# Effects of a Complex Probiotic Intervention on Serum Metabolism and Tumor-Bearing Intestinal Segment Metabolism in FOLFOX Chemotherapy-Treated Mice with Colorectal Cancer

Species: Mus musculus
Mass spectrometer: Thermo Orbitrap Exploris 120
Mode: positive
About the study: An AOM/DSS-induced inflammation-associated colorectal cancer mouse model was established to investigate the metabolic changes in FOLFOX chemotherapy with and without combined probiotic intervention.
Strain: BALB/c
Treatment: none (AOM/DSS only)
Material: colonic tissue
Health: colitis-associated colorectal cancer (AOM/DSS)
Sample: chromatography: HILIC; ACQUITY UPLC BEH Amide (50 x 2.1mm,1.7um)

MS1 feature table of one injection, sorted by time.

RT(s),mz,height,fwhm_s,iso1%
164,282.141,4.1e5,4,-
164,222.055,3.0e5,3,-
164,199.039,2.2e5,3,-
164,298.116,2.0e5,4,-
164,412.020,1.9e5,3,-
164,157.975,1.9e5,13,-
164,162.113,1.7e5,5,-
164,209.052,1.6e5,8,-
164,291.070,1.5e5,8,-
165,282.119,2.9e6,6,11
165,175.108,1.7e6,3,11
165,173.071,1.1e6,7,12
165,184.003,9.4e5,44,-
165,210.089,6.1e5,5,-
165,161.071,5.4e5,6,-
165,247.004,3.6e5,6,-
165,297.991,2.9e5,7,-
165,262.981,2.8e5,6,-
165,223.042,2.5e5,7,-
165,265.052,2.4e5,8,-
165,290.196,2.3e5,3,-
165,263.061,2.2e5,4,-
165,142.976,2.1e5,37,-
165,185.021,2.1e5,20,-
165,239.019,2.0e5,6,-
165,323.040,2.0e5,7,-
165,279.038,1.6e5,5,-
166,256.094,2.4e6,6,11
166,189.123,1.8e6,4,10
166,184.073,1.2e6,6,-
166,199.001,1.1e6,20,-
166,190.097,6.9e5,6,-
166,199.999,6.3e5,11,-
166,98.975,5.9e5,9,-
166,200.996,4.7e5,20,-
166,238.095,4.1e5,5,-
166,240.003,2.9e5,6,-
166,175.002,2.6e5,6,-
166,171.113,2.4e5,6,-
166,206.027,2.3e5,8,-
166,322.990,1.9e5,6,-
166,148.060,1.8e5,14,-
166,290.171,1.7e5,7,-
166,143.995,1.7e5,18,-
166,208.181,1.7e5,6,-
166,127.098,2.6e6,5,5
166,124.024,2.5e6,9,13
166,136.062,1.9e6,5,6
166,74.096,1.5e6,11,-
166,200.023,1.1e6,9,8
166,184.045,8.8e5,9,-
166,169.986,8.3e5,2,-
166,137.046,6.7e5,8,-
166,125.107,6.5e5,10,-
166,117.048,5.2e5,10,-
166,89.071,4.4e5,8,-
166,163.050,3.8e5,6,-
166,104.992,3.5e5,8,-
166,157.083,3.1e5,5,-
166,138.041,3.0e5,9,-
166,154.134,2.9e5,10,-
166,88.087,2.5e5,13,-
166,112.062,2.1e5,7,-
166,141.113,2.0e5,9,-
166,158.972,1.8e5,7,-
167,139.050,2.9e6,3,-
167,142.134,1.4e6,6,-
167,162.076,1.3e6,4,-
167,112.050,1.3e6,9,-
167,202.118,1.1e6,9,-
167,89.107,1.0e6,13,-
167,117.102,8.5e5,7,-
167,331.234,7.8e5,9,16
167,99.092,7.7e5,14,-
167,103.123,4.0e5,10,-
167,359.240,3.7e5,7,-
167,152.070,3.5e5,13,-
167,111.055,3.5e5,11,-
167,116.082,3.4e5,10,-
167,101.071,3.2e5,11,-
167,232.041,2.3e5,11,-
167,191.015,2.3e5,9,-
167,85.076,1.8e5,16,-
167,345.224,1.6e5,5,-
167,155.068,1.6e5,8,-
167,99.055,1.5e5,13,-
167,272.099,1.5e5,16,-
168,205.118,2.2e6,5,-
168,286.176,2.1e6,3,12
168,303.145,1.5e6,7,21
168,175.119,1.3e6,9,-
168,246.133,1.2e6,3,-
168,168.090,7.0e5,3,-
168,297.121,6.8e5,5,-
168,122.081,6.1e5,5,-
168,171.076,5.8e5,4,-
168,775.072,5.3e5,5,-
168,312.191,4.8e5,4,-
168,207.028,3.8e5,10,-
168,389.251,3.4e5,6,-
168,157.097,2.5e5,7,-
168,147.113,2.0e5,9,-
168,287.171,1.7e5,3,-
168,130.050,1.7e5,5,-
168,226.083,1.7e5,4,-
168,213.087,1.5e5,11,-
168,159.113,1.5e5,15,-
168,518.092,2.7e6,3,11
168,246.144,2.1e6,4,-
168,395.024,1.8e6,5,-
168,228.109,1.8e6,4,-
168,1018.151,1.6e6,3,50
168,388.034,1.3e6,5,27
168,893.136,1.3e6,3,49
168,768.121,1.2e6,3,47
168,148.004,1.1e6,9,-
168,127.021,1.1e6,3,-
168,830.628,1.1e6,2,78
168,108.011,1.1e6,4,-
168,697.100,9.7e5,3,68
168,242.078,8.4e5,3,-
168,1143.165,7.9e5,2,-
168,699.574,7.8e5,4,42
168,574.557,7.6e5,5,58
168,822.115,7.5e5,3,-
168,703.574,7.5e5,3,49
168,582.546,6.6e5,5,49
168,955.643,6.1e5,2,-
168,700.573,6.1e5,4,43
168,396.023,5.9e5,5,16
168,163.978,5.7e5,8,-
168,457.532,5.4e5,5,31
168,645.053,5.2e5,4,44
168,127.019,5.0e5,3,-
168,885.622,4.8e5,3,-
168,393.077,4.0e5,3,-
168,643.106,3.9e5,3,-
168,822.616,3.6e5,3,-
168,505.058,3.4e5,3,-
168,630.072,3.1e5,3,-
168,888.093,3.1e5,3,50
168,521.037,2.7e5,4,-
168,1013.110,2.4e5,3,-
168,513.048,2.1e5,4,-
168,156.077,2.1e5,7,-
168,583.047,1.9e5,5,-
168,957.587,1.7e5,3,-
168,449.543,1.6e5,4,-
169,300.191,9.6e5,3,-
169,242.150,9.2e5,3,-
169,243.134,8.4e5,3,-
169,270.010,7.5e5,5,-
169,575.556,5.6e5,5,38
169,190.082,5.5e5,4,-
169,707.562,5.4e5,4,59
169,637.066,5.3e5,5,41
169,520.039,4.7e5,5,-
169,332.517,4.6e5,4,-
169,264.101,4.0e5,2,-
169,638.064,4.0e5,4,-
169,395.525,3.9e5,5,-
169,824.587,3.7e5,4,61
169,763.078,3.6e5,3,53
169,832.575,3.5e5,3,-
169,646.052,3.0e5,4,-
169,276.155,3.0e5,3,-
169,771.067,2.6e5,3,-
169,949.601,2.3e5,3,-
169,524.036,2.0e5,5,-
169,306.994,1.8e5,6,-
169,896.077,1.8e5,3,-
169,826.585,1.8e5,3,-
169,887.596,1.7e5,3,-
170,413.997,1.8e6,7,10
170,207.079,9.8e5,3,-
170,168.043,8.2e5,3,-
170,201.087,4.2e5,3,-
170,87.055,3.6e5,11,-
170,175.053,3.6e5,5,-
170,512.050,3.5e5,5,49
170,1023.101,2.8e5,5,68
170,156.102,2.8e5,11,-
170,223.006,2.2e5,9,-
170,168.065,2.1e5,7,-
170,835.579,1.9e5,4,-
170,782.056,1.6e5,5,-
170,906.075,1.5e5,4,-
170,274.165,1.9e6,3,14
170,127.123,1.7e6,11,8
170,773.076,1.6e6,5,27
170,523.047,1.6e6,7,9
170,230.044,1.3e6,11,15
170,314.032,1.2e6,8,18
170,648.058,1.1e6,5,33
170,84.081,9.5e5,12,-
170,539.020,8.3e5,6,14
170,304.198,6.4e5,3,-
170,160.097,6.3e5,11,-
170,664.030,5.5e5,5,-
170,789.047,4.0e5,5,30
